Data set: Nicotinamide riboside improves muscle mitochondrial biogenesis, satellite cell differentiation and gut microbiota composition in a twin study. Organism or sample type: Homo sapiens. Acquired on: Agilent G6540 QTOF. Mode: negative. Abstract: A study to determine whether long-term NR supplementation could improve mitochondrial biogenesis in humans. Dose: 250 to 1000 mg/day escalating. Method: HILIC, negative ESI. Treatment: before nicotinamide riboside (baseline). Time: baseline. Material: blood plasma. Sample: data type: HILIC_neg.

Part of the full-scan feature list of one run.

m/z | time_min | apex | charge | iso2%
714.996 | 2.75 | 8.4e2 | - | -
487.003 | 2.76 | 1.1e3 | - | -
341.000 | 2.76 | 1.0e3 | - | -
386.997 | 2.76 | 9.1e2 | - | -
769.002 | 2.76 | 8.7e2 | - | -
494.991 | 2.76 | 8.5e2 | - | -
314.991 | 2.77 | 1.1e3 | - | -
422.995 | 2.77 | 9.3e2 | - | -
506.993 | 2.77 | 8.5e2 | - | -
622.998 | 2.77 | 8.5e2 | - | -
847.011 | 2.77 | 8.3e2 | - | -
634.997 | 2.77 | 8.1e2 | - | -
310.995 | 2.77 | 7.9e2 | - | -
583.000 | 2.78 | 1.1e3 | - | -
508.994 | 2.78 | 1.1e3 | - | -
350.992 | 2.79 | 1.2e3 | - | -
620.998 | 2.79 | 9.6e2 | - | -
362.991 | 2.79 | 9.1e2 | - | -
640.997 | 2.79 | 8.6e2 | - | -
324.989 | 2.79 | 8.2e2 | - | -
556.998 | 2.80 | 9.7e2 | - | -
416.998 | 2.80 | 9.6e2 | - | -
378.996 | 2.80 | 9.0e2 | - | -
650.997 | 2.80 | 8.9e2 | - | -
693.002 | 2.80 | 8.5e2 | - | -
607.002 | 2.80 | 8.4e2 | - | -
614.998 | 2.81 | 9.3e2 | - | -
576.993 | 2.81 | 9.2e2 | - | -
590.995 | 2.81 | 8.0e2 | - | -
642.997 | 2.81 | 7.9e2 | - | -
669.001 | 2.82 | 8.6e2 | - | -
431.002 | 2.82 | 8.4e2 | - | -
637.008 | 2.82 | 8.0e2 | - | -
357.000 | 2.83 | 1.3e3 | - | -
512.996 | 2.83 | 9.0e2 | - | -
259.001 | 2.83 | 8.9e2 | - | -
652.999 | 2.83 | 8.5e2 | - | -
734.996 | 2.83 | 8.5e2 | - | -
274.988 | 2.83 | 7.9e2 | - | -
294.987 | 2.84 | 1.2e3 | - | -
386.993 | 2.84 | 9.8e2 | - | -
619.002 | 2.84 | 9.0e2 | - | -
520.999 | 2.84 | 8.8e2 | - | -
644.997 | 2.84 | 8.1e2 | - | -
544.998 | 2.84 | 7.9e2 | - | -
771.005 | 2.85 | 9.6e2 | - | -
519.004 | 2.85 | 9.4e2 | - | -
494.996 | 2.85 | 9.2e2 | - | -
587.006 | 2.85 | 8.1e2 | - | -
662.998 | 2.85 | 7.9e2 | - | -
116.035 | 2.86 | 1.1e3 | - | -
562.997 | 2.86 | 9.5e2 | - | -
627.004 | 2.86 | 8.3e2 | - | -
352.991 | 2.87 | 1.0e3 | - | -
408.989 | 2.87 | 9.7e2 | - | -
803.006 | 2.87 | 8.7e2 | - | -
476.991 | 2.87 | 8.1e2 | - | -
827.008 | 2.87 | 7.9e2 | - | -
396.991 | 2.88 | 1.2e3 | - | -
424.990 | 2.88 | 9.8e2 | - | -
373.000 | 2.88 | 8.4e2 | - | -
574.993 | 2.88 | 8.3e2 | - | -
526.996 | 2.88 | 8.0e2 | - | -
845.004 | 2.88 | 8.0e2 | - | -
486.996 | 2.89 | 1.2e3 | - | -
440.997 | 2.89 | 1.2e3 | - | -
456.994 | 2.89 | 1.1e3 | - | -
418.995 | 2.89 | 9.7e2 | - | -
296.999 | 2.89 | 9.5e2 | - | -
414.994 | 2.89 | 9.5e2 | - | -
638.995 | 2.89 | 8.3e2 | - | -
388.992 | 2.89 | 8.2e2 | - | -
119.036 | 2.89 | 8.1e2 | - | -
320.996 | 2.89 | 8.1e2 | - | -
336.991 | 2.90 | 1.0e3 | - | -
430.996 | 2.90 | 9.8e2 | - | -
586.996 | 2.90 | 9.1e2 | - | -
558.992 | 2.90 | 9.0e2 | - | -
298.995 | 2.90 | 8.3e2 | - | -
510.993 | 2.90 | 8.1e2 | - | -
555.003 | 2.91 | 1.1e3 | - | -
551.002 | 2.91 | 9.4e2 | - | -
599.002 | 2.91 | 8.9e2 | - | -
306.999 | 2.91 | 8.7e2 | - | -
747.007 | 2.91 | 8.1e2 | - | -
468.994 | 2.92 | 1.1e3 | - | -
436.992 | 2.92 | 1.1e3 | - | -
532.995 | 2.92 | 1.0e3 | - | -
448.996 | 2.92 | 1.0e3 | - | -
500.997 | 2.92 | 9.7e2 | - | -
480.998 | 2.92 | 9.5e2 | - | -
342.986 | 2.92 | 9.2e2 | - | -
665.000 | 2.92 | 9.2e2 | - | -
504.994 | 2.92 | 9.1e2 | - | -
512.991 | 2.92 | 8.7e2 | - | -
643.002 | 2.92 | 8.2e2 | - | -
450.997 | 2.93 | 9.9e2 | - | -
368.981 | 2.93 | 9.7e2 | - | -
426.990 | 2.93 | 9.7e2 | - | -
508.991 | 2.93 | 9.7e2 | - | -
